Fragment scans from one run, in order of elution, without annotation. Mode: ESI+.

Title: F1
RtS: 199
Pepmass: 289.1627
mz: [243.153, 214.111, 271.151, 244.156, 145.067, 173.067, 171.088, 143.051, 201.065, 228.129, 213.103, 159.086, 173.103, 137.061]
rel: [1.00, 0.26, 0.21, 0.17, 0.16, 0.14, 0.13, 0.12, 0.12, 0.10, 0.10, 0.10, 0.09, 0.09]

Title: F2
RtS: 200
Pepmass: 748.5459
mz: [133.051, 89.016, 177.084, 283.158, 327.188, 748.548, 239.128, 221.115, 131.035, 371.217, 134.054, 86.999, 195.096, 175.068]
rel: [1.00, 0.49, 0.46, 0.11, 0.10, 0.10, 0.10, 0.09, 0.08, 0.07, 0.06, 0.06, 0.06, 0.05]

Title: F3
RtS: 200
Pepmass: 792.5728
mz: [133.051, 177.084, 89.016, 792.574, 327.189, 221.115, 175.068, 283.157, 134.054, 86.999, 239.128, 371.217, 131.035, 178.087]
rel: [1.00, 0.48, 0.44, 0.11, 0.10, 0.10, 0.08, 0.08, 0.06, 0.06, 0.06, 0.05, 0.05, 0.05]

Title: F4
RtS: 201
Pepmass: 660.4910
mz: [133.050, 89.016, 177.084, 283.158, 239.127, 327.187, 195.097, 221.114, 134.054, 87.000, 131.035, 175.068, 660.493, 151.065]
rel: [1.00, 0.51, 0.38, 0.10, 0.09, 0.08, 0.07, 0.07, 0.06, 0.05, 0.05, 0.05, 0.04, 0.04]

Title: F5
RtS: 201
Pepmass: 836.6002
mz: [133.051, 177.085, 89.016, 296.279, 275.183, 86.999, 289.159, 231.151, 374.357, 833.481, 175.079, 399.351, 834.493, 309.187]
rel: [1.00, 0.66, 0.48, 0.37, 0.29, 0.23, 0.22, 0.17, 0.17, 0.16, 0.15, 0.15, 0.15, 0.14]

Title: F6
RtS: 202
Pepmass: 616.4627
mz: [133.050, 89.016, 177.083, 175.082, 102.998, 86.999, 229.136, 371.215, 273.166, 161.065, 195.098, 131.033, 133.029, 97.059]
rel: [1.00, 0.63, 0.39, 0.15, 0.15, 0.10, 0.09, 0.09, 0.08, 0.08, 0.08, 0.07, 0.07, 0.06]

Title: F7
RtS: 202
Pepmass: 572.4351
mz: [133.050, 89.016, 177.082, 229.135, 102.998, 273.165, 187.085, 161.066, 175.082, 86.999, 421.251, 215.103, 173.065, 131.035]
rel: [1.00, 0.60, 0.26, 0.23, 0.21, 0.12, 0.12, 0.11, 0.11, 0.08, 0.08, 0.08, 0.08, 0.08]

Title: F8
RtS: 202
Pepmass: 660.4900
mz: [133.050, 89.016, 177.083, 175.083, 315.176, 381.135, 229.133, 161.066, 270.296, 657.375, 201.086, 273.166, 102.998, 299.200]
rel: [1.00, 0.56, 0.41, 0.26, 0.18, 0.16, 0.14, 0.14, 0.13, 0.12, 0.12, 0.12, 0.11, 0.11]

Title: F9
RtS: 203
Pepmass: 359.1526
mz: [105.029, 245.075, 217.077, 323.129, 357.250, 218.049, 281.114, 232.065, 305.117, 219.057, 204.068, 295.132, 246.078, 219.092]
rel: [1.00, 0.66, 0.26, 0.25, 0.24, 0.24, 0.16, 0.15, 0.15, 0.15, 0.13, 0.12, 0.12, 0.11]

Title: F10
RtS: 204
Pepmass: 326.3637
mz: [326.364, 186.194, 209.092, 98.942, 153.023, 187.198, 191.078, 184.180, 237.091, 210.095, 111.005, 104.993, 161.065, 109.061]
rel: [1.00, 0.30, 0.18, 0.04, 0.04, 0.03, 0.03, 0.03, 0.03, 0.03, 0.02, 0.02, 0.02, 0.01]

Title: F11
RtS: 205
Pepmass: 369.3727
mz: [324.312, 325.315, 369.372, 326.318]
rel: [1.00, 0.23, 0.11, 0.03]

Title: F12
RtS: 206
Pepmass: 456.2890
mz: [175.083, 231.152, 102.998, 133.028, 275.182, 456.289, 189.100, 161.065, 147.046, 187.083, 307.210, 176.087, 219.114, 232.156]
rel: [1.00, 0.90, 0.70, 0.63, 0.40, 0.35, 0.32, 0.29, 0.26, 0.24, 0.20, 0.19, 0.19, 0.18]

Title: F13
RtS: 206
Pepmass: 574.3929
mz: [133.050, 175.082, 161.065, 219.113, 89.015, 133.029, 231.152, 275.182, 177.084, 147.047, 487.286, 205.097, 501.301, 121.027]
rel: [1.00, 0.96, 0.63, 0.59, 0.51, 0.50, 0.47, 0.41, 0.37, 0.28, 0.27, 0.26, 0.21, 0.17]

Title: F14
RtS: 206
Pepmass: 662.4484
mz: [133.051, 231.152, 161.066, 177.083, 89.016, 275.182, 175.082, 205.098, 147.047, 662.447, 111.077, 219.115, 575.339, 121.027]
rel: [1.00, 0.49, 0.49, 0.42, 0.40, 0.38, 0.29, 0.28, 0.23, 0.22, 0.21, 0.19, 0.18, 0.17]

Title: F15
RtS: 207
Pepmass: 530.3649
mz: [161.065, 133.050, 175.082, 89.015, 231.152, 133.029, 147.047, 219.115, 275.182, 205.097, 443.258, 177.083, 121.027, 111.078]
rel: [1.00, 0.79, 0.62, 0.49, 0.46, 0.44, 0.40, 0.37, 0.34, 0.32, 0.31, 0.26, 0.22, 0.19]

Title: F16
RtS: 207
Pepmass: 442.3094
mz: [161.065, 175.083, 133.029, 89.016, 355.200, 133.050, 147.047, 135.044, 121.027, 231.153, 111.076, 219.117, 205.097, 119.048]
rel: [1.00, 0.66, 0.59, 0.53, 0.51, 0.44, 0.40, 0.30, 0.29, 0.28, 0.23, 0.20, 0.18, 0.16]

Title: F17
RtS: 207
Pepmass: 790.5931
mz: [117.053, 175.104, 133.051, 233.153, 177.084, 89.016, 277.198, 175.083, 115.037, 790.591, 161.065, 787.454, 275.181, 197.090]
rel: [1.00, 0.93, 0.49, 0.35, 0.26, 0.24, 0.21, 0.19, 0.19, 0.17, 0.15, 0.14, 0.14, 0.14]

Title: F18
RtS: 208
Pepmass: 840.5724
mz: [133.050, 277.199, 177.084, 233.168, 840.570, 89.016, 175.081, 231.152, 275.184, 161.065, 87.000, 165.061, 837.506, 133.030]
rel: [1.00, 0.46, 0.42, 0.36, 0.31, 0.27, 0.23, 0.22, 0.21, 0.15, 0.14, 0.14, 0.13, 0.13]

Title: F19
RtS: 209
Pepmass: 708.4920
mz: [277.199, 133.050, 233.168, 177.084, 89.016, 708.492, 165.060, 278.202, 147.047, 121.028, 691.465, 321.229, 234.171, 209.093]
rel: [1.00, 0.97, 0.82, 0.48, 0.46, 0.31, 0.26, 0.22, 0.22, 0.20, 0.20, 0.14, 0.13, 0.11]

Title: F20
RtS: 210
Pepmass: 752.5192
mz: [133.050, 277.200, 89.016, 177.084, 233.168, 752.522, 278.202, 161.064, 175.080, 749.450, 147.047, 165.062, 86.999, 275.182]
rel: [1.00, 0.66, 0.48, 0.47, 0.37, 0.31, 0.20, 0.20, 0.19, 0.19, 0.17, 0.17, 0.15, 0.15]

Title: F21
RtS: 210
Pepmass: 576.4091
mz: [277.198, 233.168, 133.050, 89.016, 121.027, 165.060, 177.083, 147.047, 447.253, 559.383, 278.201, 234.171, 209.092, 231.152]
rel: [1.00, 0.95, 0.79, 0.48, 0.41, 0.39, 0.30, 0.30, 0.19, 0.19, 0.18, 0.17, 0.16, 0.10]

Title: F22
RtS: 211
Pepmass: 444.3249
mz: [121.027, 165.060, 233.168, 315.166, 133.050, 277.198, 89.016, 147.048, 209.092, 234.172, 177.085, 122.031, 93.027, 135.046]
rel: [1.00, 0.63, 0.63, 0.47, 0.44, 0.36, 0.30, 0.28, 0.20, 0.13, 0.12, 0.10, 0.09, 0.08]

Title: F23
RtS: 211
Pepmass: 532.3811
mz: [233.168, 277.199, 121.027, 133.051, 165.060, 89.016, 147.046, 403.224, 175.081, 177.085, 515.349, 278.200, 209.092, 234.172]
rel: [1.00, 0.92, 0.89, 0.88, 0.58, 0.53, 0.41, 0.31, 0.31, 0.24, 0.23, 0.22, 0.19, 0.19]

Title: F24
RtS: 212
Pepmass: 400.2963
mz: [199.047, 98.942, 142.976, 101.054, 121.027, 124.963, 165.060, 299.145, 233.167, 83.040, 200.051, 296.278, 89.016, 109.061]
rel: [1.00, 0.85, 0.49, 0.29, 0.29, 0.22, 0.19, 0.19, 0.10, 0.10, 0.09, 0.06, 0.06, 0.06]

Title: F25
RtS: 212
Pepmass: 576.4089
mz: [133.050, 277.199, 233.169, 573.348, 175.082, 89.016, 147.047, 121.026, 133.032, 165.059, 278.202, 574.332, 195.075, 559.378]
rel: [1.00, 0.81, 0.68, 0.59, 0.54, 0.51, 0.38, 0.37, 0.33, 0.33, 0.28, 0.28, 0.28, 0.27]

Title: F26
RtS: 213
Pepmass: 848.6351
mz: [117.053, 175.103, 133.050, 233.153, 845.504, 177.083, 848.633, 245.132, 291.199, 289.161, 231.152, 846.471, 115.036, 846.528]
rel: [1.00, 0.58, 0.43, 0.33, 0.22, 0.22, 0.22, 0.16, 0.16, 0.16, 0.14, 0.14, 0.13, 0.11]

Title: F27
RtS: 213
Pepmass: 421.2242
mz: [126.000, 144.014, 133.066, 146.949, 135.083, 419.231, 383.266, 147.047, 147.084, 321.128, 105.028, 151.077, 179.078, 93.027]
rel: [1.00, 0.12, 0.10, 0.09, 0.08, 0.08, 0.06, 0.06, 0.06, 0.06, 0.05, 0.05, 0.05, 0.05]

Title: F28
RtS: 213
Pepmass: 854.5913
mz: [854.592, 133.050, 177.082, 851.577, 852.575, 851.519, 245.132, 289.163, 852.516, 324.312, 89.016, 175.082, 851.444, 337.190]
rel: [1.00, 0.29, 0.27, 0.25, 0.20, 0.18, 0.17, 0.15, 0.14, 0.14, 0.10, 0.10, 0.09, 0.09]

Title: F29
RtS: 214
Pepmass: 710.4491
mz: [707.453, 133.050, 708.450, 710.451, 383.194, 231.153, 177.084, 89.016, 175.081, 161.064, 275.183, 133.030, 273.164, 708.341]
rel: [1.00, 0.60, 0.56, 0.28, 0.24, 0.21, 0.19, 0.18, 0.16, 0.16, 0.15, 0.15, 0.14, 0.14]

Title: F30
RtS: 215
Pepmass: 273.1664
mz: [255.154, 225.104, 240.129, 212.131, 256.157, 157.069, 273.166, 227.156, 197.106, 185.068, 241.132, 226.107, 129.033, 213.136]
rel: [1.00, 0.34, 0.34, 0.20, 0.18, 0.18, 0.16, 0.10, 0.10, 0.09, 0.07, 0.06, 0.05, 0.04]

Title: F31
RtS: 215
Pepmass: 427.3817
mz: [324.312, 325.315]
rel: [1.00, 0.22]

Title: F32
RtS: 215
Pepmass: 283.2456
mz: [126.001, 107.045, 135.082, 121.064, 97.058, 149.100, 95.043, 69.021, 83.040, 109.061, 81.024, 97.023, 93.026, 163.117]
rel: [1.00, 0.61, 0.58, 0.47, 0.42, 0.42, 0.37, 0.34, 0.31, 0.29, 0.28, 0.27, 0.27, 0.27]

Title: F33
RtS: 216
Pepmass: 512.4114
mz: [89.016, 133.050, 177.084, 327.187, 328.192, 509.300, 283.159, 117.017, 149.101, 221.111, 134.056, 509.335, 195.077, 195.098]
rel: [1.00, 0.97, 0.50, 0.46, 0.10, 0.08, 0.08, 0.07, 0.06, 0.06, 0.06, 0.06, 0.06, 0.06]

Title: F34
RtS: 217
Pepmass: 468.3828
mz: [133.050, 89.016, 283.158, 177.084, 134.053, 85.056, 239.128, 151.065, 117.015, 465.276, 145.067, 195.095, 71.038, 173.101]
rel: [1.00, 0.72, 0.31, 0.23, 0.09, 0.09, 0.09, 0.07, 0.06, 0.06, 0.05, 0.05, 0.05, 0.05]

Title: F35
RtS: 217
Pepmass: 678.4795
mz: [133.050, 675.414, 291.215, 247.185, 676.419, 89.015, 175.083, 165.060, 177.063, 177.082, 275.183, 147.049, 231.151, 105.029]
rel: [1.00, 0.93, 0.78, 0.53, 0.48, 0.46, 0.43, 0.35, 0.32, 0.32, 0.32, 0.27, 0.26, 0.23]

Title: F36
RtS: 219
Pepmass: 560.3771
mz: [117.016, 233.168, 277.198, 560.377, 165.060, 121.027, 161.050, 147.047, 234.171, 278.202, 209.092, 118.019, 321.228, 191.079]
rel: [1.00, 0.41, 0.37, 0.19, 0.16, 0.13, 0.12, 0.12, 0.08, 0.07, 0.06, 0.05, 0.05, 0.05]

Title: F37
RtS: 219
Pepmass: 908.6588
mz: [133.051, 89.016, 177.083, 908.659, 117.053, 257.228, 213.198, 87.000, 175.104, 905.547, 289.163, 169.165, 175.071, 161.086]
rel: [1.00, 0.61, 0.59, 0.43, 0.27, 0.19, 0.15, 0.14, 0.13, 0.13, 0.12, 0.11, 0.10, 0.10]

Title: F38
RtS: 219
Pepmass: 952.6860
mz: [133.050, 177.083, 289.165, 305.195, 275.184, 389.117, 245.132, 89.016, 249.129, 391.116, 949.566, 219.150, 333.192, 950.603]
rel: [1.00, 0.61, 0.56, 0.48, 0.39, 0.38, 0.35, 0.34, 0.34, 0.33, 0.30, 0.29, 0.22, 0.22]

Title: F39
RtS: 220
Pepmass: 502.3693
mz: [121.027, 117.016, 165.059, 500.360, 149.063, 499.334, 89.015, 133.052, 291.217, 247.186, 147.046, 119.048, 500.323, 123.044]
rel: [1.00, 0.80, 0.55, 0.54, 0.49, 0.47, 0.47, 0.46, 0.43, 0.41, 0.41, 0.39, 0.33, 0.29]

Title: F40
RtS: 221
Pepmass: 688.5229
mz: [133.050, 89.016, 177.083, 688.525, 257.228, 671.497, 169.165, 213.196, 301.258, 85.057, 221.115, 117.053, 134.054, 99.075]
rel: [1.00, 0.62, 0.52, 0.20, 0.17, 0.16, 0.15, 0.12, 0.10, 0.10, 0.09, 0.08, 0.06, 0.06]

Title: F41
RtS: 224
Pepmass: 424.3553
mz: [89.016, 133.050, 239.127, 85.056, 177.083, 71.037, 195.097, 407.329, 151.064, 169.165, 134.054, 90.020, 113.093, 107.030]
rel: [1.00, 0.72, 0.21, 0.19, 0.17, 0.09, 0.08, 0.07, 0.07, 0.06, 0.06, 0.06, 0.05, 0.05]

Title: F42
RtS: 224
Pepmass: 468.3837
mz: [133.050, 89.016, 177.083, 85.056, 283.159, 169.166, 99.076, 109.061, 195.100, 113.092, 213.198, 239.125, 134.054, 90.018]
rel: [1.00, 0.97, 0.32, 0.22, 0.21, 0.10, 0.08, 0.08, 0.07, 0.07, 0.07, 0.07, 0.06, 0.06]

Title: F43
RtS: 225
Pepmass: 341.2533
mz: [341.254, 95.044, 107.046, 133.029, 109.059, 81.025, 133.068, 121.062, 205.170, 135.083, 171.086, 296.273, 185.026, 187.086]
rel: [1.00, 0.05, 0.04, 0.03, 0.03, 0.02, 0.02, 0.02, 0.02, 0.02, 0.02, 0.02, 0.02, 0.02]

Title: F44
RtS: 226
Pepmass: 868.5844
mz: [321.191, 865.562, 133.050, 868.582, 275.181, 866.573, 221.096, 322.195, 175.082, 133.029, 231.152, 177.083, 161.064, 233.132]
rel: [1.00, 0.32, 0.28, 0.27, 0.27, 0.23, 0.22, 0.21, 0.16, 0.13, 0.12, 0.11, 0.10, 0.10]

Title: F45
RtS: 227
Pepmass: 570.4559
mz: [133.050, 89.016, 177.083, 371.217, 327.187, 221.116, 134.054, 372.220, 283.158, 87.000, 239.127, 178.089, 183.182, 195.094]
rel: [1.00, 0.56, 0.37, 0.33, 0.07, 0.07, 0.07, 0.06, 0.05, 0.04, 0.04, 0.04, 0.03, 0.03]

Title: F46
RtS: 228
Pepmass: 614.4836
mz: [133.051, 89.016, 177.084, 415.246, 611.358, 597.450, 221.115, 371.218, 171.109, 611.410, 134.055, 117.054, 612.347, 327.187]
rel: [1.00, 0.59, 0.57, 0.35, 0.13, 0.08, 0.08, 0.08, 0.07, 0.07, 0.06, 0.06, 0.06, 0.05]

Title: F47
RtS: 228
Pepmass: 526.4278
mz: [133.051, 89.016, 327.188, 177.084, 283.158, 134.054, 221.114, 328.192, 239.125, 178.086, 195.098]
rel: [1.00, 0.67, 0.43, 0.38, 0.11, 0.06, 0.06, 0.06, 0.05, 0.05, 0.04]

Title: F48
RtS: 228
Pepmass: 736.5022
mz: [321.192, 221.094, 322.195, 733.470, 736.495, 133.051, 734.492, 233.133, 175.083, 161.065, 277.162, 275.181, 355.199, 259.151]
rel: [1.00, 0.29, 0.29, 0.24, 0.21, 0.19, 0.16, 0.15, 0.15, 0.12, 0.10, 0.09, 0.08, 0.07]

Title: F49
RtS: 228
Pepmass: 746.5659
mz: [133.050, 743.469, 89.016, 177.082, 744.452, 321.192, 373.147, 355.269, 245.134, 205.094, 275.183, 161.064, 219.111, 175.082]
rel: [1.00, 0.71, 0.61, 0.58, 0.56, 0.35, 0.35, 0.34, 0.28, 0.24, 0.23, 0.23, 0.23, 0.23]

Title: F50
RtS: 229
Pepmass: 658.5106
mz: [133.050, 89.016, 177.083, 655.413, 658.515, 85.056, 641.486, 175.084, 459.272, 639.323, 183.184, 656.441, 87.000, 199.109]
rel: [1.00, 0.66, 0.40, 0.16, 0.11, 0.10, 0.09, 0.09, 0.09, 0.08, 0.08, 0.08, 0.08, 0.08]

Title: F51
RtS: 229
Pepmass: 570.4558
mz: [133.050, 89.016, 177.083, 371.218, 183.183, 553.434, 85.057, 271.244, 178.088, 221.112, 87.000, 131.034, 111.078, 175.080]
rel: [1.00, 0.74, 0.43, 0.18, 0.12, 0.10, 0.09, 0.08, 0.07, 0.07, 0.07, 0.06, 0.05, 0.05]

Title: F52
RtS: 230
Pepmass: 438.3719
mz: [133.051, 89.016, 239.127, 177.083, 151.063, 85.056, 195.095, 134.054, 90.021, 71.037, 240.132, 109.061, 421.344, 196.099]
rel: [1.00, 0.81, 0.44, 0.24, 0.14, 0.12, 0.12, 0.09, 0.08, 0.06, 0.05, 0.05, 0.04, 0.04]

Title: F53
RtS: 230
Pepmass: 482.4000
mz: [89.016, 133.051, 283.159, 177.084, 85.056, 195.095, 465.375, 239.130, 71.037, 134.054, 123.082, 119.048, 125.999, 178.088]
rel: [1.00, 0.94, 0.37, 0.34, 0.16, 0.10, 0.09, 0.08, 0.07, 0.07, 0.05, 0.05, 0.05, 0.05]

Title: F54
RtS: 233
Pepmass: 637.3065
mz: [581.241, 525.177, 393.077, 337.010, 582.246, 637.307, 526.181, 147.084, 469.113, 635.411, 394.080, 239.026, 583.249, 621.309]
rel: [1.00, 0.45, 0.42, 0.36, 0.32, 0.21, 0.10, 0.10, 0.08, 0.08, 0.07, 0.06, 0.06, 0.05]

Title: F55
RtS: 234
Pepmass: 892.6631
mz: [133.050, 281.230, 177.083, 89.016, 275.182, 889.578, 175.082, 890.581, 249.128, 309.264, 219.150, 231.152, 282.233, 259.149]
rel: [1.00, 0.72, 0.58, 0.33, 0.32, 0.30, 0.28, 0.28, 0.28, 0.27, 0.27, 0.26, 0.25, 0.24]

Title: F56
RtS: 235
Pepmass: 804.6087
mz: [89.016, 219.151, 801.510, 281.231, 249.128, 257.133, 133.050, 802.522, 177.083, 175.081, 305.193, 259.149, 161.064, 205.097]
rel: [1.00, 0.87, 0.83, 0.76, 0.74, 0.66, 0.63, 0.59, 0.58, 0.56, 0.53, 0.45, 0.34, 0.33]

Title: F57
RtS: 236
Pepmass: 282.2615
mz: [280.152, 264.121, 265.127, 95.042, 114.053, 135.082, 93.027, 81.024, 134.061, 97.024, 128.069, 266.129, 97.059, 282.258]
rel: [1.00, 0.39, 0.37, 0.28, 0.24, 0.21, 0.19, 0.18, 0.17, 0.16, 0.16, 0.14, 0.13, 0.13]

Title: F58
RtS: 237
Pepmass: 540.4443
mz: [133.050, 89.016, 177.083, 523.417, 327.187, 85.056, 285.262, 197.200, 134.054, 283.158, 221.115, 524.420, 71.038, 329.291]
rel: [1.00, 0.80, 0.44, 0.16, 0.16, 0.13, 0.10, 0.09, 0.07, 0.06, 0.06, 0.06, 0.06, 0.05]

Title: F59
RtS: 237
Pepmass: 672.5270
mz: [133.050, 219.151, 249.127, 143.073, 163.082, 89.015, 305.197, 177.084, 669.442, 193.058, 321.193, 672.525, 283.247, 171.108]
rel: [1.00, 0.85, 0.68, 0.46, 0.40, 0.39, 0.36, 0.33, 0.32, 0.29, 0.29, 0.28, 0.27, 0.23]

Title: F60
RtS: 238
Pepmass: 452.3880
mz: [89.016, 133.050, 239.127, 177.083, 85.056, 71.037, 195.096, 435.363, 151.064, 134.054, 90.019, 285.260, 127.110, 107.030]
rel: [1.00, 0.90, 0.24, 0.22, 0.17, 0.10, 0.10, 0.09, 0.08, 0.08, 0.05, 0.05, 0.04, 0.04]

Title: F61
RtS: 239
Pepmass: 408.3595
mz: [89.016, 133.050, 195.096, 85.056, 151.064, 177.084, 71.037, 90.021, 196.100, 391.337, 97.058, 107.030, 113.095, 134.056]
rel: [1.00, 0.53, 0.39, 0.30, 0.15, 0.11, 0.07, 0.06, 0.05, 0.05, 0.05, 0.04, 0.03, 0.03]

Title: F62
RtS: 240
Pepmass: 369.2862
mz: [369.287, 284.989, 324.314, 310.300, 91.014, 266.981, 299.048, 100.036, 73.001, 133.064, 119.050, 268.962, 147.081, 200.213]
rel: [1.00, 0.04, 0.03, 0.02, 0.02, 0.02, 0.02, 0.02, 0.02, 0.01, 0.01, 0.01, 0.01, 0.01]

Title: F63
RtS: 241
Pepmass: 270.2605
mz: [270.261, 116.069, 228.245, 95.041, 241.047, 74.012, 109.061, 159.083, 213.013, 123.080]
rel: [1.00, 0.05, 0.05, 0.03, 0.03, 0.03, 0.03, 0.03, 0.03, 0.03]

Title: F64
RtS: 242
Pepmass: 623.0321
mz: [623.033, 540.004, 283.246, 477.984, 558.015, 475.989, 393.961, 413.967, 455.982, 415.965, 541.008, 331.940, 351.948, 284.249]
rel: [1.00, 0.83, 0.65, 0.33, 0.29, 0.20, 0.17, 0.15, 0.14, 0.12, 0.11, 0.09, 0.08, 0.07]

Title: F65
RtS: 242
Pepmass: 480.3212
mz: [226.136, 283.246, 119.048, 200.117, 157.069, 284.248, 199.067, 227.139, 199.122, 117.030, 332.226, 158.075, 145.069, 121.063]
rel: [1.00, 0.50, 0.49, 0.47, 0.39, 0.20, 0.20, 0.17, 0.15, 0.13, 0.11, 0.10, 0.10, 0.09]

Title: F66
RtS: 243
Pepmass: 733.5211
mz: [133.050, 177.084, 731.480, 89.015, 730.570, 713.542, 731.566, 321.194, 730.461, 573.366, 299.278, 175.081, 343.306, 291.181]
rel: [1.00, 0.51, 0.49, 0.31, 0.28, 0.17, 0.14, 0.13, 0.13, 0.13, 0.12, 0.11, 0.10, 0.10]

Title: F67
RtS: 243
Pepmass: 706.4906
mz: [703.480, 704.479, 355.058, 299.046, 133.051, 225.020, 175.083, 223.040, 356.057, 300.048, 197.090, 231.153, 403.237, 297.225]
rel: [1.00, 0.63, 0.54, 0.52, 0.47, 0.32, 0.31, 0.28, 0.28, 0.26, 0.26, 0.25, 0.23, 0.21]

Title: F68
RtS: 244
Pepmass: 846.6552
mz: [173.124, 115.073, 133.050, 297.226, 117.054, 846.659, 89.016, 275.184, 321.192, 177.083, 175.083, 231.170, 231.155, 843.525]
rel: [1.00, 0.61, 0.49, 0.41, 0.27, 0.24, 0.24, 0.22, 0.21, 0.21, 0.19, 0.17, 0.15, 0.15]

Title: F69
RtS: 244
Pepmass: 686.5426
mz: [133.050, 89.016, 177.084, 187.083, 683.456, 85.056, 683.410, 102.997, 175.086, 355.057, 211.218, 684.430, 321.190, 147.068]
rel: [1.00, 0.78, 0.71, 0.39, 0.29, 0.24, 0.24, 0.21, 0.20, 0.18, 0.18, 0.17, 0.17, 0.16]

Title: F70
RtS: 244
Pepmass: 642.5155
mz: [133.050, 89.016, 177.083, 157.090, 639.441, 175.082, 211.217, 642.517, 117.053, 625.490, 221.117, 415.249, 639.373, 640.458]
rel: [1.00, 0.64, 0.40, 0.14, 0.13, 0.10, 0.10, 0.10, 0.10, 0.10, 0.10, 0.09, 0.08, 0.08]

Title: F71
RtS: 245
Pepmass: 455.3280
mz: [455.330, 347.128, 191.077, 291.060, 453.308, 403.192, 105.029, 205.098, 137.098, 200.095, 315.141, 413.260, 123.085, 316.151]
rel: [1.00, 0.33, 0.23, 0.23, 0.20, 0.20, 0.12, 0.09, 0.09, 0.08, 0.08, 0.07, 0.07, 0.07]

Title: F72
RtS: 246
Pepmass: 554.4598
mz: [133.050, 89.016, 177.083, 551.390, 85.056, 177.026, 327.194, 552.395, 551.628, 551.326, 371.229, 205.096, 537.434, 121.062]
rel: [1.00, 0.44, 0.40, 0.37, 0.28, 0.23, 0.22, 0.17, 0.16, 0.15, 0.12, 0.12, 0.10, 0.10]

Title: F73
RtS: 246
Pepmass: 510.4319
mz: [133.050, 89.016, 283.160, 177.085, 507.341, 508.359, 219.150, 85.056, 211.215, 369.116, 327.063, 508.304, 134.055, 297.260]
rel: [1.00, 0.81, 0.39, 0.32, 0.27, 0.24, 0.21, 0.19, 0.18, 0.17, 0.17, 0.15, 0.15, 0.13]

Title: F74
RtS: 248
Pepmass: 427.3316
mz: [427.331, 425.315, 149.098, 109.062, 123.077, 380.382, 95.042, 126.002, 135.077, 161.065, 125.060, 81.024, 137.058, 138.094]
rel: [1.00, 0.13, 0.03, 0.02, 0.02, 0.02, 0.02, 0.02, 0.01, 0.01, 0.01, 0.01, 0.01, 0.01]

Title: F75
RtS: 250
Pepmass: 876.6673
mz: [133.050, 89.016, 177.084, 876.664, 313.295, 117.053, 325.259, 309.265, 859.644, 221.115, 225.235, 241.193, 873.575, 269.229]
rel: [1.00, 0.63, 0.57, 0.48, 0.18, 0.16, 0.16, 0.16, 0.15, 0.14, 0.12, 0.10, 0.10, 0.10]

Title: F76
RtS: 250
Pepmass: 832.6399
mz: [133.051, 177.083, 89.016, 832.639, 221.116, 815.615, 269.229, 313.297, 241.195, 117.053, 357.324, 325.260, 175.067, 829.555]
rel: [1.00, 0.63, 0.57, 0.44, 0.16, 0.15, 0.14, 0.14, 0.12, 0.12, 0.09, 0.08, 0.08, 0.08]

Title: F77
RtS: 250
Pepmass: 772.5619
mz: [255.212, 256.216, 769.495, 245.133, 289.165, 772.566, 770.496, 133.051, 227.177, 161.064, 737.518, 283.245]
rel: [1.00, 0.16, 0.09, 0.09, 0.09, 0.06, 0.06, 0.05, 0.05, 0.05, 0.03, 0.03]

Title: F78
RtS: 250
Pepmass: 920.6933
mz: [305.196, 219.151, 325.259, 249.128, 133.050, 309.263, 177.083, 310.267, 277.199, 89.016, 269.230, 917.599, 241.195, 175.084]
rel: [1.00, 0.96, 0.57, 0.53, 0.51, 0.47, 0.39, 0.37, 0.34, 0.32, 0.30, 0.30, 0.27, 0.26]

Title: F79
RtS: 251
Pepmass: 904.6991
mz: [173.125, 115.073, 904.698, 133.050, 177.083, 117.053, 231.171, 902.686, 89.015, 175.103, 174.128, 901.577, 283.248, 902.555]
rel: [1.00, 0.49, 0.35, 0.26, 0.20, 0.19, 0.18, 0.17, 0.13, 0.11, 0.09, 0.09, 0.08, 0.07]

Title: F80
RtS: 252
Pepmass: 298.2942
mz: [298.294, 102.050, 296.280, 116.070, 130.087, 88.032, 107.046, 280.282, 109.026, 242.229, 137.064, 105.031]
rel: [1.00, 0.11, 0.05, 0.04, 0.04, 0.03, 0.03, 0.03, 0.02, 0.02, 0.02, 0.01]

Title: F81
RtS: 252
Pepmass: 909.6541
mz: [909.653, 907.637, 133.050, 325.259, 906.636, 906.598, 907.499, 175.083, 177.084, 307.244, 115.036, 247.143, 905.614, 231.152]
rel: [1.00, 0.77, 0.17, 0.11, 0.07, 0.07, 0.06, 0.06, 0.05, 0.05, 0.05, 0.04, 0.04, 0.04]

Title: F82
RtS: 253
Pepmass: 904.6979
mz: [901.563, 902.544, 133.051, 177.081, 89.015, 902.681, 902.651, 173.125, 275.181, 115.072, 269.229, 283.208, 199.144, 109.062]
rel: [1.00, 0.95, 0.93, 0.43, 0.42, 0.39, 0.38, 0.33, 0.30, 0.26, 0.24, 0.22, 0.21, 0.21]

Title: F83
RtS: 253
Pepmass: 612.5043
mz: [133.051, 355.057, 89.016, 177.083, 284.993, 223.041, 356.059, 371.090, 359.017, 595.479, 299.045, 357.055, 225.020, 371.219]
rel: [1.00, 0.73, 0.73, 0.40, 0.36, 0.29, 0.23, 0.23, 0.20, 0.20, 0.18, 0.16, 0.15, 0.10]

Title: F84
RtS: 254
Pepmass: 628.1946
mz: [355.058, 299.046, 223.040, 284.992, 356.058, 225.020, 359.017, 357.055, 371.090, 300.046, 224.041, 285.992, 167.025, 301.044]
rel: [1.00, 0.55, 0.48, 0.39, 0.32, 0.27, 0.26, 0.18, 0.16, 0.14, 0.10, 0.10, 0.08, 0.08]

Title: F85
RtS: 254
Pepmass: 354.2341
mz: [126.000, 354.232, 103.035, 127.003, 127.996, 153.094, 155.038, 352.296, 192.079, 123.043, 284.990, 223.069]
rel: [1.00, 0.27, 0.14, 0.07, 0.06, 0.06, 0.05, 0.04, 0.04, 0.04, 0.04, 0.04]

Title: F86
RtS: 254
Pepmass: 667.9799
mz: [117.053, 175.104, 311.279, 233.152, 665.451, 664.446, 323.281, 115.037, 283.244, 389.239, 447.285, 666.457, 291.200, 186.094]
rel: [1.00, 0.92, 0.50, 0.44, 0.37, 0.35, 0.31, 0.30, 0.28, 0.28, 0.20, 0.20, 0.19, 0.17]

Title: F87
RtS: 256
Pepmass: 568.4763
mz: [191.079, 105.029, 565.404, 197.093, 311.282, 133.051, 566.411, 89.015, 171.108, 102.998, 121.026, 282.260, 329.148, 327.205]
rel: [1.00, 0.37, 0.33, 0.29, 0.28, 0.27, 0.25, 0.24, 0.19, 0.17, 0.15, 0.13, 0.13, 0.12]

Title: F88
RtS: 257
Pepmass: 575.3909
mz: [575.390, 463.260, 573.429, 464.264, 572.419, 465.272, 405.247, 181.055, 309.262, 153.059]
rel: [1.00, 0.34, 0.10, 0.07, 0.05, 0.02, 0.01, 0.01, 0.01, 0.01]

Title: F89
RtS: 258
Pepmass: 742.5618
mz: [269.229, 325.259, 311.279, 245.132, 133.050, 289.164, 275.181, 309.263, 175.082, 483.291, 161.063, 89.015, 231.153, 355.200]
rel: [1.00, 0.50, 0.46, 0.36, 0.34, 0.28, 0.28, 0.28, 0.25, 0.23, 0.22, 0.20, 0.19, 0.19]

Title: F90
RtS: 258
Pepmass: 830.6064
mz: [133.050, 269.230, 89.015, 245.132, 177.082, 231.154, 175.083, 275.183, 325.259, 161.065, 289.160, 309.269, 443.258, 830.618]
rel: [1.00, 0.61, 0.46, 0.37, 0.35, 0.35, 0.31, 0.30, 0.26, 0.23, 0.22, 0.16, 0.16, 0.16]

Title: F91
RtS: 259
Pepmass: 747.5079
mz: [747.506, 745.527, 133.051, 177.084, 744.527, 89.016, 195.109, 505.277, 269.230, 265.153, 713.382, 447.260]
rel: [1.00, 0.38, 0.07, 0.04, 0.04, 0.03, 0.02, 0.02, 0.01, 0.01, 0.01, 0.01]

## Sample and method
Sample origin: Pseudo-nitzschia multistriata
Instrument: impact HD
Material: culture supernatant (exometabolome)
Extract: methanol; C18 solid phase extraction
Data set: Pseudo-nitzschia multistriata
